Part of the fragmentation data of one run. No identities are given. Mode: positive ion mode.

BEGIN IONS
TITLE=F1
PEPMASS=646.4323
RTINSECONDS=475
134.069 21
203.161 21
216.101 31
234.154 32
301.221 22
320.151 22
321.155 21
337.705 22
362.157 23
431.280 21
474.284 22
534.315 30
537.383 40
545.407 20
584.393 34
585.410 28
588.390 21
642.925 29
643.622 24
643.931 21
644.410 66
646.440 100
END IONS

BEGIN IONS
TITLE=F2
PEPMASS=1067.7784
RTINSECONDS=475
115.072 19
270.886 14
314.199 15
315.179 19
382.192 18
417.667 14
429.166 15
465.749 17
537.385 53
538.388 27
551.317 14
551.399 53
552.424 15
553.373 100
554.368 71
555.369 30
556.122 13
558.355 20
558.394 16
560.396 13
587.255 15
784.142 17
END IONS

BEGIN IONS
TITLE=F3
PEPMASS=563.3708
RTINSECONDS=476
117.957 16
119.158 18
133.063 28
151.073 39
158.959 19
166.889 17
179.071 49
181.125 16
190.124 15
197.080 62
229.945 18
278.130 19
317.165 21
449.249 23
449.279 14
451.216 23
452.229 17
471.773 16
482.218 20
560.381 40
561.403 44
563.365 100
END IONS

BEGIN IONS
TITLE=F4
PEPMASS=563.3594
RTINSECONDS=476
105.067 24
124.048 13
151.074 28
179.070 49
197.079 100
215.096 14
236.130 14
279.097 16
325.255 13
327.863 17
390.250 16
431.252 14
449.274 19
451.227 19
455.090 15
480.171 13
501.369 14
503.326 23
560.383 53
560.530 16
561.393 27
563.363 76
END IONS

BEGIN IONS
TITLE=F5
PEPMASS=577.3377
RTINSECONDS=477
136.891 14
168.940 20
170.938 27
181.082 15
184.856 15
184.889 13
194.957 20
221.078 19
222.944 28
240.962 100
242.958 29
389.393 16
410.140 14
411.143 16
443.233 16
465.711 16
486.327 16
521.229 14
540.849 16
575.382 25
575.421 16
577.338 36
END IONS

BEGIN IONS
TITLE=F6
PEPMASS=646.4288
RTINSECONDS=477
129.994 43
159.024 46
205.104 45
206.091 41
207.139 43
229.131 39
234.152 56
280.226 45
281.163 48
291.125 46
425.900 41
436.900 40
473.273 42
474.291 68
534.337 75
537.401 56
585.395 60
642.418 41
642.920 100
643.429 63
644.405 100
646.431 45
END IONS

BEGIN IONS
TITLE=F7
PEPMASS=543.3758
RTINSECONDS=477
143.002 50
152.947 49
162.935 58
181.055 48
199.156 55
220.093 62
220.992 58
233.052 48
235.001 50
297.290 48
321.233 48
329.110 59
331.098 52
331.129 50
332.111 48
332.137 49
372.224 52
403.161 49
429.283 52
484.814 65
540.396 100
541.389 62
END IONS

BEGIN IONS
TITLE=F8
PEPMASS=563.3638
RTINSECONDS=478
109.099 47
133.103 47
135.075 37
151.075 68
161.064 44
161.127 40
179.069 75
179.873 37
197.077 71
223.122 37
239.097 45
244.159 43
282.272 43
336.131 70
339.108 40
369.204 41
448.274 46
449.290 38
503.312 65
503.362 58
560.390 100
561.398 63
END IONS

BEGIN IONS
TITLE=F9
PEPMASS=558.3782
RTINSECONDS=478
107.048 33
122.032 38
133.082 29
139.081 25
149.134 35
179.116 28
204.099 28
234.105 37
242.173 27
311.302 28
334.117 28
336.147 28
446.247 80
446.525 30
448.250 48
449.275 27
476.259 28
501.384 33
503.310 26
554.370 33
556.833 38
558.385 100
END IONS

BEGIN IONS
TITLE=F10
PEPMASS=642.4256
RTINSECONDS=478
117.090 30
119.119 25
124.090 23
131.163 31
133.085 25
163.071 24
177.121 28
188.145 25
232.134 25
242.111 27
247.138 24
262.145 38
270.183 25
280.152 45
477.326 36
478.323 26
534.287 24
537.381 56
586.407 50
638.740 25
639.426 38
642.426 100
END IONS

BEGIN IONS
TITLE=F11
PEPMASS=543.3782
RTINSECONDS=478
133.981 27
134.945 24
180.948 25
184.946 23
186.984 26
194.935 28
216.968 25
218.985 28
222.976 28
231.972 24
231.999 24
236.947 29
236.988 27
252.976 25
331.110 41
477.317 34
479.326 30
511.353 25
512.136 23
517.695 32
540.405 100
541.409 34
END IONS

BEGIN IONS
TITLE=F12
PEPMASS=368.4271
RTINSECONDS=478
185.883 8
211.125 13
239.748 12
245.901 11
282.286 14
292.792 12
293.814 8
304.791 9
315.838 8
325.333 10
368.430 100
END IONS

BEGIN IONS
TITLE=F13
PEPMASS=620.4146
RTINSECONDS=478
127.037 9
137.920 8
157.193 10
162.941 15
168.936 19
186.949 13
222.951 9
234.995 9
240.960 58
242.959 25
310.330 8
340.245 9
409.150 30
410.140 9
411.150 18
537.401 16
538.392 9
577.330 29
579.334 15
580.337 14
581.345 11
620.415 100
END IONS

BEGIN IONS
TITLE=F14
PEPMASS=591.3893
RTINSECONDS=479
135.115 40
138.931 30
166.091 43
252.885 50
281.300 38
283.283 39
308.300 33
310.302 39
311.299 36
431.265 42
445.344 34
461.277 33
462.262 87
479.260 93
482.167 36
538.150 30
543.384 35
553.864 34
554.857 33
560.299 30
589.395 100
589.441 79
END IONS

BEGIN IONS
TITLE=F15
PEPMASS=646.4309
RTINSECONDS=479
132.099 15
169.057 12
173.115 13
190.161 22
216.141 23
223.096 29
239.088 12
262.145 27
280.152 23
281.158 13
396.274 15
414.265 16
474.277 13
534.311 16
537.397 20
584.406 22
586.410 32
587.403 17
642.926 27
643.430 20
644.418 16
646.427 100
END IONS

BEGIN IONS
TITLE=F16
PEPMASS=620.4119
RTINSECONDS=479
133.084 11
162.939 12
188.959 10
198.943 11
222.950 15
240.960 100
241.957 12
241.977 14
242.958 58
247.019 10
253.293 10
260.065 10
409.143 42
411.148 20
537.390 19
577.338 46
578.328 19
579.334 30
580.328 14
617.555 11
618.314 10
620.411 87
END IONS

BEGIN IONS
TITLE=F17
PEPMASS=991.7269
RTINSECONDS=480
153.052 8
188.079 5
198.090 5
202.125 5
292.920 5
329.114 5
330.101 5
360.162 6
365.197 8
366.188 5
367.187 5
417.292 10
473.094 9
474.106 18
477.322 100
478.324 27
537.401 27
538.400 10
540.395 5
590.376 5
635.896 7
752.501 7
END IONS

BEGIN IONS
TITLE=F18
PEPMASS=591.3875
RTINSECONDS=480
124.121 48
143.019 47
160.975 74
188.951 44
194.091 43
235.055 41
237.782 51
276.034 47
345.186 49
367.122 57
401.296 48
462.259 48
463.248 41
479.282 43
487.324 48
502.386 49
508.502 47
536.331 41
537.406 46
586.471 43
589.426 100
589.875 58
END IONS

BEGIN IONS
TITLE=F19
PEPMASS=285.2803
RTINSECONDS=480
97.060 90
149.029 97
197.806 8
215.891 68
250.778 100
270.117 56
END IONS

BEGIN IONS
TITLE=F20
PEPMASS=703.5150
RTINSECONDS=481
130.162 7
145.090 9
152.158 10
226.950 8
227.195 9
265.135 7
350.166 7
367.133 11
427.960 8
448.221 7
479.282 10
480.270 8
511.343 10
519.417 7
537.400 9
567.136 8
591.386 15
592.393 25
620.403 8
700.479 8
701.473 12
703.511 100
END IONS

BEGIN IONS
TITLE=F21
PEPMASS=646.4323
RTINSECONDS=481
105.064 43
188.140 46
190.157 59
216.146 47
218.163 44
223.089 44
264.141 43
280.160 60
284.150 70
291.116 44
300.128 43
305.166 75
474.288 60
534.314 72
537.395 73
538.397 79
586.413 100
590.427 45
642.903 49
643.376 45
644.420 78
646.426 91
END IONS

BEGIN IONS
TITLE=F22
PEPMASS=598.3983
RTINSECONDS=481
179.105 8
194.116 8
196.980 8
225.112 21
233.158 8
271.106 10
274.917 9
289.043 9
315.997 8
317.063 8
345.227 8
366.227 9
383.166 8
393.212 9
452.267 8
463.184 9
523.312 8
530.581 9
538.435 9
540.937 12
552.351 8
598.395 100
END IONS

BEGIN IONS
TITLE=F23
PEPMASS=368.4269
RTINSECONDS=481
109.099 14
132.983 14
180.945 16
202.878 4
209.102 16
231.850 20
270.130 10
320.859 13
324.342 24
325.331 21
329.252 18
329.277 8
352.094 13
368.424 100
END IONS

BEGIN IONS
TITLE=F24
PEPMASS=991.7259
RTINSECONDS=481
153.055 14
171.063 10
305.171 5
365.190 8
473.109 5
475.102 6
477.319 100
478.322 27
479.338 8
537.397 17
538.404 5
989.660 4
END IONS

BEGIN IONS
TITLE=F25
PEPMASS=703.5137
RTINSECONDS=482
148.069 8
178.087 7
209.082 7
279.092 8
312.321 10
351.912 8
376.306 7
414.692 7
479.260 12
525.204 7
535.337 7
537.403 10
554.895 8
591.384 32
592.366 13
601.465 7
615.377 8
620.424 9
673.445 7
697.423 7
701.507 9
703.512 100
END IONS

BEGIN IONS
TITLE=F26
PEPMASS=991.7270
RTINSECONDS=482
125.054 7
153.055 9
154.066 5
171.066 11
417.284 6
471.986 4
473.102 14
473.202 4
474.104 5
476.103 6
477.320 100
478.325 35
479.327 4
480.333 5
537.391 24
538.394 14
539.393 8
540.406 5
END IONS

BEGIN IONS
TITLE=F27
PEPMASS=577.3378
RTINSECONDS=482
121.067 11
122.102 13
123.099 14
168.938 18
169.945 12
170.957 17
186.947 14
188.927 12
188.946 19
234.156 15
240.959 100
242.958 46
350.435 12
409.153 25
411.153 43
458.281 13
532.752 12
538.233 15
569.002 12
575.395 26
575.806 12
577.344 25
END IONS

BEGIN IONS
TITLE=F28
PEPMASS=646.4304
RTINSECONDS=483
130.153 38
135.101 40
163.073 37
195.066 33
234.151 39
236.131 34
242.957 40
262.143 48
266.142 36
280.146 35
391.199 32
456.884 31
472.265 36
539.400 47
560.398 34
563.475 38
576.379 34
628.131 39
642.933 51
643.433 74
644.493 36
646.427 100
END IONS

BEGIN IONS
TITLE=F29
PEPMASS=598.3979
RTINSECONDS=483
108.091 30
128.950 27
139.034 26
193.044 27
208.864 30
216.149 26
241.056 26
246.760 27
289.177 31
298.039 27
316.057 28
366.236 30
416.059 31
487.417 31
537.391 31
539.410 29
552.371 31
595.286 29
595.361 32
595.452 37
596.385 37
598.395 100
END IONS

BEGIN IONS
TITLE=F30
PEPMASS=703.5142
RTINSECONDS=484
177.089 6
226.955 6
270.281 5
355.081 5
367.138 5
372.174 6
405.186 8
479.270 9
480.254 5
494.326 6
537.404 10
575.337 5
591.392 13
592.400 10
598.291 6
673.454 7
692.773 6
699.982 5
700.469 8
701.360 7
701.460 7
703.509 100
END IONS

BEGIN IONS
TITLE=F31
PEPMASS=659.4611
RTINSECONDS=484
123.917 17
223.149 17
251.137 16
269.150 21
270.152 16
304.971 17
306.197 15
325.909 16
333.141 18
334.162 28
354.215 18
381.282 15
447.251 21
465.326 39
487.307 18
547.331 18
576.890 17
577.461 26
599.439 48
656.319 15
656.997 20
659.462 100
END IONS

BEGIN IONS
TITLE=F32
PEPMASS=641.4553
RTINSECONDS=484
128.061 32
130.164 24
131.163 31
160.053 29
227.084 26
229.221 24
270.147 27
278.143 31
317.183 28
360.143 27
371.165 24
434.233 44
472.578 24
477.322 100
480.343 31
533.303 33
537.402 35
571.396 28
576.391 34
580.447 25
610.867 31
641.449 42
END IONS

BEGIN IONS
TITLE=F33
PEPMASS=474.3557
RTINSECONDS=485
107.058 29
116.051 45
123.078 19
125.059 21
147.116 26
153.062 36
172.114 100
173.117 25
191.187 25
198.970 20
249.059 34
249.082 20
282.125 23
286.083 24
287.037 23
305.135 24
361.191 32
362.228 56
363.251 24
417.321 20
472.391 32
474.350 95
END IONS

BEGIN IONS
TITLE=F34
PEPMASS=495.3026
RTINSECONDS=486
108.082 6
144.934 4
168.072 3
181.977 3
296.816 4
314.812 3
336.802 3
362.154 3
372.123 3
404.311 4
406.267 3
408.814 3
416.423 3
423.815 3
444.755 3
460.728 3
486.041 4
491.792 3
492.782 3
493.313 3
493.346 4
495.301 100
END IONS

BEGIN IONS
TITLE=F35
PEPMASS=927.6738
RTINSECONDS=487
413.266 9
537.395 100
538.396 33
539.393 11
END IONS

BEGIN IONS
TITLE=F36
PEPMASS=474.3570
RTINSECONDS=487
116.054 45
128.145 39
157.035 30
169.051 24
172.114 63
173.041 27
173.122 22
174.109 21
184.894 36
210.078 20
247.898 21
249.068 68
250.069 36
259.061 24
284.093 22
305.128 55
306.127 24
361.197 100
418.239 21
457.282 23
471.332 28
474.355 35
END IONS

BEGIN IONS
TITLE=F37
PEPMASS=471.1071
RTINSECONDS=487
116.052 92
116.844 26
117.944 23
133.981 34
135.080 27
136.116 30
172.115 100
173.117 25
174.116 50
180.038 24
187.122 28
245.270 23
249.072 58
286.018 25
286.244 24
305.118 55
306.131 25
342.163 23
361.192 63
362.202 23
467.855 26
469.316 23
END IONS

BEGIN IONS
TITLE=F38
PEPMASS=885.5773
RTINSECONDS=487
158.966 8
172.114 7
184.892 9
211.115 7
226.946 7
256.110 9
301.107 8
301.140 13
314.762 7
371.170 13
413.266 50
414.270 16
415.268 8
425.151 8
495.300 100
496.299 23
497.308 13
513.328 8
513.509 7
567.381 9
639.901 7
777.562 8
END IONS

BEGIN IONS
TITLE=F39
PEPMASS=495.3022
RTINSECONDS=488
108.077 7
136.067 6
170.093 8
175.949 7
182.001 7
184.892 10
187.951 8
225.816 7
259.754 7
270.339 6
308.806 6
312.173 6
355.091 8
356.255 7
367.671 8
385.960 7
408.066 8
428.214 8
429.302 8
429.802 6
493.306 6
495.300 100
END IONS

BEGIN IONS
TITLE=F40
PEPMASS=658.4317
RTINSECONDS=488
123.116 18
146.091 20
168.100 31
201.126 23
219.134 30
228.137 24
229.124 19
231.049 19
246.150 59
256.128 34
274.147 34
292.154 61
310.169 25
314.131 35
337.219 24
374.154 20
426.261 44
486.280 45
546.289 19
598.405 44
599.399 46
658.428 100
END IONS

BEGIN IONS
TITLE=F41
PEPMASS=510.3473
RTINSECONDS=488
122.062 30
122.099 60
123.097 49
132.985 31
171.003 38
177.121 31
184.886 26
195.029 33
202.184 28
221.048 34
226.250 30
236.981 37
254.056 35
305.777 32
313.309 36
369.291 34
371.797 23
387.431 32
435.722 31
508.594 26
508.704 38
510.350 100
END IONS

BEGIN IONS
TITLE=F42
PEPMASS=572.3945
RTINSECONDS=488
141.012 16
147.117 16
157.098 16
175.113 40
202.120 48
220.138 32
230.117 25
231.120 22
248.130 100
249.130 15
266.137 55
288.118 26
317.174 27
400.244 48
401.246 30
460.269 86
461.263 16
512.370 50
514.377 21
569.408 15
570.321 15
572.389 84
END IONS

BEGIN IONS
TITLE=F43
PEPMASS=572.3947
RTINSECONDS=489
148.114 11
157.095 8
175.113 18
192.141 13
202.122 40
203.122 10
220.132 29
230.116 9
248.130 77
249.129 8
266.138 32
288.119 29
289.121 8
348.147 26
371.158 8
400.248 18
401.244 12
460.269 46
461.272 17
512.367 28
513.374 22
572.395 100
END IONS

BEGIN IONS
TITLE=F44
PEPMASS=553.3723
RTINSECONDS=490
113.133 41
173.107 44
175.108 33
202.125 40
210.760 38
214.974 34
215.096 33
222.114 33
246.834 39
248.121 44
264.274 35
283.266 36
295.248 36
296.338 32
298.008 36
328.277 33
413.205 33
487.372 33
550.623 100
551.348 99
551.419 43
551.623 67
END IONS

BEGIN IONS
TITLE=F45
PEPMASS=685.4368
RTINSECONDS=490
173.084 14
179.833 14
184.884 12
242.935 12
243.932 16
283.169 17
283.269 14
293.121 13
297.300 13
315.123 17
330.238 14
375.198 12
403.129 14
426.360 13
427.330 15
493.362 13
520.274 13
537.410 12
642.417 13
650.462 13
682.469 15
685.433 100
END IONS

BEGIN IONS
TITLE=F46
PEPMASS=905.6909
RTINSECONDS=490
132.986 13
154.121 14
158.956 11
215.999 13
226.953 27
252.891 15
284.262 11
311.299 11
369.206 11
466.316 15
530.342 11
537.230 13
537.295 12
537.395 100
538.396 40
539.402 25
667.270 12
731.240 11
839.562 15
873.596 12
895.515 12
903.548 23
END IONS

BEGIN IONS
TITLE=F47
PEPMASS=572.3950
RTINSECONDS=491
105.068 8
174.128 12
175.113 17
202.124 30
216.100 7
220.133 8
221.115 7
230.118 9
247.105 7
248.128 38
249.138 11
266.136 26
267.139 7
288.122 20
348.142 15
400.244 19
401.243 15
460.264 38
461.274 15
512.371 38
513.371 32
572.392 100
END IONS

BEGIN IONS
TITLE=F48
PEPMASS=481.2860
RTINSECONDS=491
107.979 28
135.003 21
135.121 18
139.118 21
149.097 22
157.804 22
167.131 19
189.011 18
195.112 27
204.090 19
222.105 17
252.134 26
262.907 25
301.146 19
314.957 20
371.938 18
397.307 21
413.273 19
439.123 17
447.685 21
478.310 18
481.282 100
END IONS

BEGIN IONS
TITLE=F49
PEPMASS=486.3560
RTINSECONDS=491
129.989 17
133.084 16
156.183 13
157.105 14
172.066 16
174.030 15
201.081 15
205.106 13
224.043 20
262.107 86
263.107 18
274.778 13
306.334 15
342.362 14
374.230 80
375.230 31
468.381 13
474.690 16
483.363 13
484.344 15
484.791 17
486.355 100
END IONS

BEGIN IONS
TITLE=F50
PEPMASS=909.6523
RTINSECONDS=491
107.966 76
135.117 71
167.072 57
223.975 61
311.304 58
329.247 56
331.860 62
347.233 58
357.142 58
388.839 60
393.310 65
411.143 64
422.856 72
445.233 57
469.911 57
500.771 56
525.781 60
537.386 56
572.383 100
636.623 58
831.489 82
907.602 78
END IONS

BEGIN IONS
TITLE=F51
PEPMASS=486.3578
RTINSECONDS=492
119.991 9
148.929 9
159.062 10
184.884 9
184.972 7
245.130 8
262.103 30
263.104 7
305.127 11
320.235 9
325.341 8
374.232 58
374.380 9
375.232 27
375.267 8
410.095 11
437.881 7
446.272 7
450.241 7
479.743 9
483.390 9
486.357 100
END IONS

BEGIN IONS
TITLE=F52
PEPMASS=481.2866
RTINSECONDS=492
109.101 23
121.098 15
136.118 24
148.105 18
177.108 22
195.118 26
226.961 19
243.947 17
266.251 20
268.210 19
272.917 18
275.125 18
276.103 18
298.337 21
301.153 18
301.180 21
371.164 23
395.282 22
406.151 18
437.448 22
479.264 18
481.283 100
END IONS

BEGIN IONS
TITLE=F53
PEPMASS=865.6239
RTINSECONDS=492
132.985 6
145.133 5
219.067 5
226.955 9
252.874 5
255.235 5
269.868 5
283.262 5
354.810 7
431.297 5
449.190 5
456.883 5
468.877 5
481.296 6
486.357 5
511.302 5
519.254 8
636.914 5
708.587 6
861.484 5
863.127 5
865.620 100
END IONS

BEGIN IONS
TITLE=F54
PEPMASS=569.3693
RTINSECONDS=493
115.112 58
123.140 60
173.086 66
174.156 59
184.118 54
184.888 74
187.943 52
202.129 100
220.127 95
230.111 54
248.128 55
259.068 68
270.064 84
284.035 59
299.345 58
304.051 86
318.098 59
320.160 60
373.172 54
407.701 67
533.316 54
567.378 53
END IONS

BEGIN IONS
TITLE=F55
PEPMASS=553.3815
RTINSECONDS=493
134.997 31
150.022 31
185.891 31
190.918 26
215.093 26
217.106 32
222.144 28
237.119 25
274.231 26
313.183 27
411.418 29
486.351 61
486.388 27
487.362 54
511.292 37
523.297 26
549.641 33
550.619 67
551.356 31
551.371 25
551.632 100
551.747 26
END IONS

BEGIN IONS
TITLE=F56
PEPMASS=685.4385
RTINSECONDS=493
107.964 32
117.066 30
153.050 23
175.952 31
184.902 23
208.918 24
208.944 24
226.954 24
242.919 23
288.167 27
291.118 25
305.186 27
311.303 31
323.048 29
372.165 22
391.284 24
413.383 22
417.366 30
485.361 23
538.384 34
683.460 22
685.439 100
END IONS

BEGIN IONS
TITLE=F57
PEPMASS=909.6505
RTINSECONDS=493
104.897 17
107.967 16
158.969 16
226.953 40
270.978 18
303.208 24
306.220 17
311.296 18
336.342 17
352.912 17
368.867 15
397.224 17
432.265 16
441.788 15
486.343 17
505.164 16
554.992 16
690.867 16
884.654 17
906.842 21
907.826 16
909.651 100
END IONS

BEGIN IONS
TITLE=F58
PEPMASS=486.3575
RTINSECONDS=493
124.934 18
145.955 17
173.136 19
211.067 17
217.077 16
230.930 20
244.091 17
245.124 16
259.120 16
262.103 28
263.266 16
321.119 16
367.005 20
374.233 100
375.244 39
376.243 17
404.945 16
455.039 16
483.247 17
483.282 17
484.376 18
486.358 89
END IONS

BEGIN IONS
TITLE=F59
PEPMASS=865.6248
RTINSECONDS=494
155.071 10
162.999 10
164.084 13
164.926 11
239.976 11
265.968 13
282.958 9
354.826 11
371.174 10
388.777 9
404.121 10
438.824 9
439.228 9
481.332 9
619.452 10
637.815 9
687.910 9
754.665 10
801.494 10
819.888 9
854.257 9
865.627 100
END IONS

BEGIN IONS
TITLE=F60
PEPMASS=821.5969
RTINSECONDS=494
136.007 6
187.076 5
220.947 5
226.947 7
227.114 5
254.279 5
258.159 5
265.074 5
283.261 6
312.821 5
389.873 8
524.346 5
534.862 6
549.040 5
556.865 5
749.480 5
755.535 5
757.505 6
809.673 5
817.690 5
818.418 6
821.596 100
END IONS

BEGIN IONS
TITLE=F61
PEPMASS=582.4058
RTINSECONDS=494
158.965 7
158.984 8
173.157 8
182.937 8
184.889 8
201.119 8
226.956 7
234.138 7
242.930 8
243.945 12
295.177 7
326.286 7
331.118 8
346.204 8
357.203 8
362.875 7
441.279 8
468.256 8
472.137 8
566.473 8
579.977 7
582.404 100
END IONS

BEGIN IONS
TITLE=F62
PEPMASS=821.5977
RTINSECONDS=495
95.876 4
107.964 5
175.958 8
181.133 4
189.088 4
255.227 4
304.992 5
307.151 4
329.249 4
335.861 4
349.876 4
368.218 4
374.104 4
389.193 4
442.316 5
464.887 4
477.314 10
492.373 4
506.320 4
570.298 4
817.081 4
821.597 100
END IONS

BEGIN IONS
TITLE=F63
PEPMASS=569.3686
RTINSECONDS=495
158.962 45
173.152 64
180.916 57
184.891 48
216.137 61
219.117 56
226.955 60
246.175 55
283.246 64
298.276 71
310.186 62
311.126 49
329.165 57
357.805 53
426.229 57
431.240 52
461.238 49
515.248 47
532.834 53
566.260 48
567.361 100
567.450 51
END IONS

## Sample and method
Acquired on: maXis
Preparation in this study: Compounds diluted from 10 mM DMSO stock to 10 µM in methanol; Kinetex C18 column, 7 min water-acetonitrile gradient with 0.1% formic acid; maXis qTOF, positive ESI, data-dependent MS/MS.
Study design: Spectral library of NIH Natural Product Library compounds, each acquired as a single pure compound at 10 µM in methanol by LC-MS/MS. There is no biological comparison; the runs serve as reference spectra.
Sample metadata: run type: standard; method: Bruker maXis qTOF, positive ESI, C18 reversed phase LC-MS/MS; material: natural product library compound MLS001076861
Project: NIH Natural Products Library
